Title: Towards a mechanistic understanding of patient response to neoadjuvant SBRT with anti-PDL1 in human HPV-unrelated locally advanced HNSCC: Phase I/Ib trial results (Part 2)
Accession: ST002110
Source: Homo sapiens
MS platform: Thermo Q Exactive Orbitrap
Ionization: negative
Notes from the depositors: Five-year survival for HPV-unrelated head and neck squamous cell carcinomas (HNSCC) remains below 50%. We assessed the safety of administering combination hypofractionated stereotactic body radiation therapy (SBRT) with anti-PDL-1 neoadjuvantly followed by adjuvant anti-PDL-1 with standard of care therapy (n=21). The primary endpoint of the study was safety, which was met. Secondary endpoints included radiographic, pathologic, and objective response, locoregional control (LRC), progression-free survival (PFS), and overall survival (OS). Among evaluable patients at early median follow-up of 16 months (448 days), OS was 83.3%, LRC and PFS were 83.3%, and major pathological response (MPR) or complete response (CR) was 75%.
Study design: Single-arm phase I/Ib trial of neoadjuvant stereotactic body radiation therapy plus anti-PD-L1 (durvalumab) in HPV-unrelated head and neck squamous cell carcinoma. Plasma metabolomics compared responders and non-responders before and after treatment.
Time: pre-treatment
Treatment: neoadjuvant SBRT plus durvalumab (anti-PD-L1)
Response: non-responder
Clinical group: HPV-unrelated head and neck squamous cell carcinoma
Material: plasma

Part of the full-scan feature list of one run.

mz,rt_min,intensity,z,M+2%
398.849,1.03,1.3e6,1,-
526.762,1.03,1.2e6,1,-
312.948,1.03,6.1e5,1,-
458.871,1.03,4.9e5,1,-
586.783,1.03,3.0e5,1,-
680.750,1.04,9.1e5,1,2
486.865,1.04,2.7e5,-,-
612.762,1.04,2.5e5,1,-
158.977,1.07,3.4e5,1,68
146.960,1.08,6.4e5,-,-
129.054,1.24,5.1e5,1,-
203.092,1.31,2.7e6,1,1
164.071,1.37,6.3e5,-,-
134.893,1.39,5.4e5,-,-
115.050,1.66,3.6e5,-,-
99.019,1.67,3.6e5,-,-
98.023,1.67,3.5e5,1,-
113.034,1.67,3.2e5,1,-
85.003,1.67,2.5e5,-,-
75.007,1.67,2.3e5,-,-
137.023,1.72,6.7e5,1,-
121.028,1.73,1.1e6,1,-
271.070,1.73,4.7e5,-,-
68.013,1.73,4.2e5,-,-
82.028,1.73,3.2e5,-,-
331.140,1.73,1.2e7,1,2
203.082,1.73,1.2e7,1,-
224.061,1.73,3.9e6,2,-
172.990,1.73,2.6e6,1,-
83.024,1.73,2.3e6,1,-
116.927,1.73,1.9e6,-,-
83.049,1.73,1.5e6,-,-
103.013,1.73,1.5e6,-,-
261.134,1.73,1.2e6,1,-
165.065,1.73,8.6e5,2,-
312.823,1.73,8.0e5,-,-
109.039,1.73,5.4e5,-,-
134.893,1.73,4.9e5,-,-
435.213,1.73,4.3e5,-,-
353.122,1.73,4.0e5,-,-
217.107,1.73,3.1e5,-,-
91.029,1.73,3.1e5,-,-
229.107,1.73,2.9e5,-,-
259.155,1.73,2.6e5,-,-
92.024,1.73,2.6e5,-,-
86.023,1.73,2.5e5,-,-
213.113,1.73,2.4e5,-,-
298.807,1.73,2.3e5,-,-
117.927,1.73,2.3e5,-,-
100.932,1.73,2.3e5,-,-
218.997,1.73,2.2e5,-,-
231.123,1.74,1.9e8,1,1
359.171,1.74,1.6e7,1,2
212.002,1.74,3.5e6,1,4
463.255,1.74,2.7e6,-,-
179.057,1.74,2.5e6,1,-
299.111,1.74,2.1e6,1,-
179.081,1.74,1.3e6,2,-
485.236,1.74,1.1e6,-,-
309.101,1.74,9.4e5,1,-
267.100,1.74,9.3e5,-,-
215.128,1.74,7.3e5,1,-
381.153,1.74,5.8e5,-,-
238.077,1.74,4.5e5,-,-
225.069,1.74,4.0e5,-,-
173.117,1.74,3.9e5,-,-
256.155,1.74,3.8e5,-,-
153.018,1.74,3.5e5,-,-
127.039,1.74,3.3e5,-,-
257.139,1.74,3.2e5,-,-
188.951,1.74,3.1e5,-,-
225.060,1.74,3.1e5,-,-
269.097,1.74,2.7e5,-,-
190.948,1.74,2.4e5,-,-
178.066,1.75,2.5e5,-,-
187.006,1.75,4.0e7,1,4
168.988,1.75,9.0e5,-,-
254.623,1.75,5.4e5,2,-
263.628,1.75,5.0e5,-,-
212.979,1.75,4.4e5,-,-
221.012,1.75,3.8e5,-,-
107.048,1.75,3.5e5,-,-
270.171,1.75,3.4e5,-,-
185.074,1.75,2.6e5,-,-
188.006,1.75,2.4e5,-,-
157.086,1.76,8.2e5,1,-
171.102,1.76,7.6e5,-,-
280.622,1.76,6.4e5,2,-
206.942,1.76,3.1e5,-,-
149.060,1.76,2.3e5,-,-
255.631,1.76,1.6e6,2,-
383.153,1.76,5.2e5,-,-
115.075,1.76,4.4e5,-,-
289.165,1.76,3.8e5,1,-
215.002,1.76,3.4e5,-,-
124.050,1.76,2.7e5,-,-
245.049,1.77,4.0e6,1,5
174.955,1.77,2.2e6,1,-
188.971,1.77,1.2e6,-,-
203.128,1.77,6.5e5,-,-
146.960,1.77,2.9e5,-,-
83.049,1.77,1.8e6,1,-
202.987,1.77,7.2e5,1,-
217.017,1.77,6.0e5,-,-
231.123,1.78,3.1e8,1,1
463.255,1.78,7.0e6,1,3
485.237,1.78,1.7e6,1,5
71.048,1.78,4.6e5,-,-
413.200,1.78,4.1e5,1,-
547.207,1.78,3.9e5,1,-
127.039,1.78,3.7e5,-,-
375.097,1.78,3.0e5,1,-
471.208,1.78,2.5e6,1,7
267.100,1.78,1.6e6,1,39
361.082,1.78,1.2e6,1,-
733.333,1.78,5.8e5,1,-
369.174,1.78,5.2e5,1,-
289.082,1.78,4.1e5,-,-
217.002,1.78,3.6e5,-,-
443.156,1.78,3.4e5,-,-
331.049,1.78,3.1e5,-,-
275.054,1.79,7.7e5,-,-
243.123,1.79,5.2e5,-,-
159.102,1.79,4.3e5,1,-
221.081,1.79,3.8e5,-,-
214.144,1.79,3.6e5,-,-
277.051,1.79,3.0e5,-,-
99.019,1.79,2.8e5,-,-
299.044,1.80,5.2e5,-,-
248.080,1.80,2.4e5,-,-
185.117,1.80,5.4e5,1,-
367.158,1.81,5.2e6,1,4
239.078,1.81,5.1e6,-,-
285.083,1.81,4.1e6,1,6
299.099,1.81,1.0e6,1,7
240.077,1.81,3.6e5,1,-
241.074,1.81,3.2e5,-,-
179.081,1.81,9.6e5,2,-
397.205,1.81,3.7e5,-,-
359.171,1.82,1.5e7,1,3
369.174,1.82,8.8e5,1,4
381.153,1.82,4.3e5,1,-
245.139,1.83,8.5e5,1,-
343.213,1.83,2.5e5,1,-
239.092,1.84,1.8e7,1,1
195.102,1.84,1.2e6,1,-
228.160,1.84,6.8e5,1,-
448.307,1.84,5.0e5,1,5
188.071,1.84,4.1e5,1,-
507.223,1.84,3.3e5,1,-
389.182,1.85,4.1e6,1,3
173.117,1.85,6.3e5,1,-
106.040,1.86,2.7e6,1,-
221.121,1.86,1.3e6,-,-
207.105,1.86,7.1e5,1,4
540.331,1.86,5.3e5,1,6
568.362,1.87,6.1e5,1,6
229.144,1.87,4.6e5,1,-
144.044,1.87,9.5e5,1,-
241.144,1.87,4.2e5,1,-
242.176,1.89,5.0e6,1,1
273.134,1.91,2.6e5,-,-
417.213,1.91,7.4e6,1,4
134.893,1.91,3.5e5,-,-
273.171,1.92,1.0e6,1,-
277.184,1.92,5.8e5,1,4
265.148,1.93,2.5e6,1,-
545.260,1.93,9.6e5,1,-
297.153,1.93,4.8e5,1,3
243.160,1.94,1.5e6,1,-
333.207,1.94,4.3e5,1,-
291.200,1.95,3.1e5,1,-
311.169,1.96,7.3e5,1,4
329.233,1.96,8.1e5,1,2
267.124,1.96,5.3e5,1,-
445.244,1.98,1.5e6,1,-
540.331,1.98,1.5e6,1,5
325.184,1.98,8.0e5,1,4
554.346,1.98,7.8e5,1,5
573.292,1.99,1.0e6,1,-
339.200,1.99,4.8e5,1,-
165.091,1.99,4.6e5,1,-
293.176,2.02,3.1e5,1,-
157.122,2.13,5.5e5,-,-
100.998,2.14,9.6e5,-,-
103.016,2.15,3.4e5,-,-
151.025,2.15,2.4e5,-,-
103.016,2.20,3.7e5,-,-
135.030,2.21,5.0e5,-,-
175.025,2.21,2.3e5,-,-
171.138,2.21,2.9e5,-,-
120.019,2.24,2.1e6,1,2
118.003,2.24,9.0e5,1,-
133.014,2.24,7.6e5,-,-
66.008,2.24,6.6e5,-,-
107.011,2.24,4.2e5,-,-
103.016,2.24,4.1e5,-,-
98.011,2.24,3.4e5,-,-
121.014,2.24,2.8e5,-,-
90.008,2.24,2.9e6,1,-
124.014,2.24,1.7e6,1,2
122.035,2.24,1.7e6,-,-
108.019,2.24,1.6e6,1,-
93.008,2.24,1.5e6,1,-
99.019,2.24,1.1e6,1,-
97.003,2.24,5.4e5,-,-
123.030,2.24,4.7e5,-,-
94.003,2.24,4.6e5,-,-
80.000,2.24,4.5e5,-,-
163.025,2.24,4.4e5,-,-
149.046,2.24,4.3e5,-,-
65.997,2.24,3.9e5,-,-
138.030,2.24,3.1e5,-,-
106.003,2.24,2.5e5,-,-
109.003,2.24,2.5e5,-,-
102.008,2.25,5.4e5,-,-
69.008,2.25,5.1e5,-,-
119.024,2.25,3.5e5,-,-
123.019,2.25,2.4e5,-,-
150.030,2.25,2.3e5,-,-
146.046,2.26,4.1e5,-,-
188.057,2.26,3.4e5,1,-
133.998,2.26,2.4e5,-,-
147.030,2.26,2.9e6,1,-
141.019,2.26,1.7e6,1,4
143.035,2.26,1.3e6,1,8
170.046,2.26,1.2e6,1,-
159.030,2.26,1.1e6,-,-
145.014,2.26,1.1e6,1,-
134.035,2.26,1.1e6,-,-
155.035,2.26,9.3e5,1,6
156.030,2.26,8.7e5,1,-
174.041,2.26,7.8e5,1,-
142.015,2.26,7.4e5,1,-
132.019,2.26,7.3e5,1,-
144.019,2.26,7.0e5,-,-
161.046,2.26,6.9e5,1,-
182.046,2.26,6.7e5,1,8
168.030,2.26,6.0e5,1,13
186.041,2.26,5.8e5,1,7
173.046,2.26,5.3e5,-,-
172.025,2.26,5.0e5,1,-
144.043,2.26,4.8e5,-,-
146.035,2.26,4.7e5,-,-
130.027,2.26,4.5e5,-,-
171.030,2.26,3.9e5,-,-
142.040,2.26,3.6e5,-,-
198.041,2.26,3.6e5,-,-
184.026,2.26,3.6e5,-,-
197.057,2.26,3.5e5,1,21
166.015,2.26,3.4e5,-,-
121.027,2.26,3.4e5,-,-
128.012,2.26,3.4e5,-,-
157.014,2.26,3.4e5,-,-
167.035,2.26,3.3e5,-,-
136.014,2.26,3.2e5,-,-
158.035,2.26,3.2e5,-,-
144.030,2.26,3.2e5,-,-
140.024,2.26,3.0e5,-,-
195.042,2.26,2.9e5,-,-
160.025,2.26,2.9e5,-,-
183.041,2.26,2.9e5,-,-
132.030,2.26,2.5e5,-,-
180.031,2.26,2.4e5,-,-
158.010,2.26,2.4e5,-,-
169.038,2.26,2.4e5,-,-
169.015,2.26,2.3e5,-,-
103.016,2.30,4.6e5,-,-
89.013,2.30,4.4e5,-,-
199.169,2.39,4.6e5,-,-
375.293,2.44,1.1e6,-,-
389.309,2.44,9.0e5,1,-
376.297,2.46,2.3e5,-,-
277.217,2.54,4.3e5,1,-
327.233,2.56,3.7e5,-,-
103.016,2.58,3.0e5,-,-
303.233,2.67,4.4e5,1,-
227.201,2.67,1.3e6,1,-
253.217,2.71,5.8e5,1,-
103.016,2.76,2.3e5,-,-
279.233,2.78,4.9e6,1,2
103.016,2.87,2.6e5,-,-
255.233,3.09,1.0e7,1,1
281.248,3.14,8.6e6,1,2
103.016,3.15,5.3e5,-,-
132.030,3.15,2.8e5,-,-
108.019,3.26,1.8e6,1,2
89.013,3.26,5.7e5,-,-
100.998,3.26,5.3e5,-,-
103.016,3.26,4.9e5,-,-
98.011,3.26,4.2e5,-,-
98.023,3.26,2.9e5,-,-
106.003,3.26,2.6e5,-,-
103.016,3.32,3.9e5,-,-
145.051,3.40,2.1e6,-,-
107.035,3.40,2.0e6,-,-
130.040,3.40,1.3e6,1,21
133.051,3.40,1.0e6,-,-
132.055,3.40,8.6e5,1,19
120.055,3.40,8.4e5,1,4
172.062,3.40,7.2e5,-,-
159.066,3.40,5.5e5,-,-
171.067,3.40,5.0e5,-,-
147.066,3.40,4.7e5,-,-
186.078,3.40,4.4e5,1,-
213.089,3.40,3.2e5,-,-
198.078,3.40,3.0e5,-,-
148.050,3.40,3.0e5,-,-
144.055,3.40,2.9e5,-,-
163.061,3.40,2.6e5,-,-
211.073,3.40,2.6e5,-,-
131.035,3.41,3.9e6,-,-
90.008,3.41,3.3e6,1,1
92.024,3.41,2.5e6,-,-
93.008,3.41,1.6e6,-,-
116.024,3.41,1.5e6,1,5
65.013,3.41,1.4e6,-,-
117.019,3.41,1.2e6,1,-
99.019,3.41,1.0e6,1,-
118.040,3.41,9.3e5,1,8
104.024,3.41,8.7e5,-,-
91.029,3.41,7.6e5,-,-
184.062,3.41,5.6e5,-,-
69.008,3.41,5.6e5,-,-
102.008,3.41,5.6e5,-,-
97.003,3.41,4.7e5,-,-
80.000,3.41,4.7e5,-,-
107.011,3.41,4.6e5,-,-
124.050,3.41,4.6e5,-,-
110.035,3.41,4.2e5,-,-
95.024,3.41,4.1e5,-,-
121.027,3.41,3.4e5,-,-
119.035,3.41,3.0e5,-,-
136.050,3.41,3.0e5,-,-
213.052,3.41,2.7e5,-,-
121.014,3.41,2.4e5,-,-
103.016,3.50,5.0e5,-,-
140.024,3.53,2.7e5,1,-
195.042,3.53,2.7e5,-,-
157.051,3.54,1.4e6,-,-
142.040,3.54,3.8e5,-,-
196.062,3.54,3.5e5,-,-
157.014,3.54,2.5e5,-,-
106.040,3.54,2.2e7,1,-
83.024,3.54,3.8e6,-,-
121.051,3.54,6.1e5,-,-
94.003,3.54,5.3e5,-,-
107.024,3.54,5.0e5,-,-
65.997,3.54,4.6e5,-,-
103.016,3.54,4.1e5,-,-
68.013,3.54,2.7e5,-,-
109.003,3.54,2.6e5,-,-
82.040,3.54,2.5e5,-,-
141.019,3.64,1.7e6,-,-
143.035,3.64,1.3e6,1,8
170.046,3.64,1.2e6,-,-
155.035,3.64,9.5e5,1,-
156.030,3.64,8.6e5,-,-
182.046,3.64,7.1e5,1,7
142.015,3.64,6.9e5,-,-
158.046,3.64,6.8e5,1,-
168.030,3.64,5.9e5,1,14
144.043,3.64,4.7e5,-,-
197.057,3.64,3.8e5,1,-
169.051,3.64,3.8e5,-,-
198.041,3.64,3.5e5,1,-
158.035,3.64,3.4e5,-,-
167.035,3.64,3.4e5,-,-
128.012,3.64,3.2e5,-,-
144.030,3.64,3.1e5,-,-
183.041,3.64,3.0e5,-,-
166.015,3.64,2.9e5,-,-
184.026,3.64,2.9e5,-,-
169.038,3.64,2.8e5,-,-
200.057,3.64,2.8e5,-,-
209.057,3.64,2.7e5,-,-
154.027,3.64,2.4e5,-,-
194.046,3.64,2.3e5,-,-
183.030,3.64,2.3e5,-,-
180.031,3.64,2.3e5,-,-
130.027,3.66,4.7e5,-,-
103.016,3.66,4.3e5,1,-
283.264,3.72,3.8e6,1,2
128.034,3.76,3.5e5,-,-
564.331,3.77,2.2e6,1,6
578.346,3.77,2.0e6,1,6
112.984,3.77,1.1e6,-,-
802.561,3.77,5.5e5,1,17
816.576,3.77,4.5e5,1,16
747.566,3.77,3.2e5,1,12
761.582,3.77,2.7e5,1,11
116.927,3.78,8.0e6,-,-
141.016,3.78,1.9e6,1,-
158.938,3.78,1.3e6,-,-
117.927,3.78,9.6e5,1,-
121.028,3.78,7.7e5,-,-
120.055,3.78,5.1e5,-,-
124.050,3.78,4.9e5,1,-
100.932,3.78,3.9e5,-,-
121.051,3.78,3.6e5,-,-
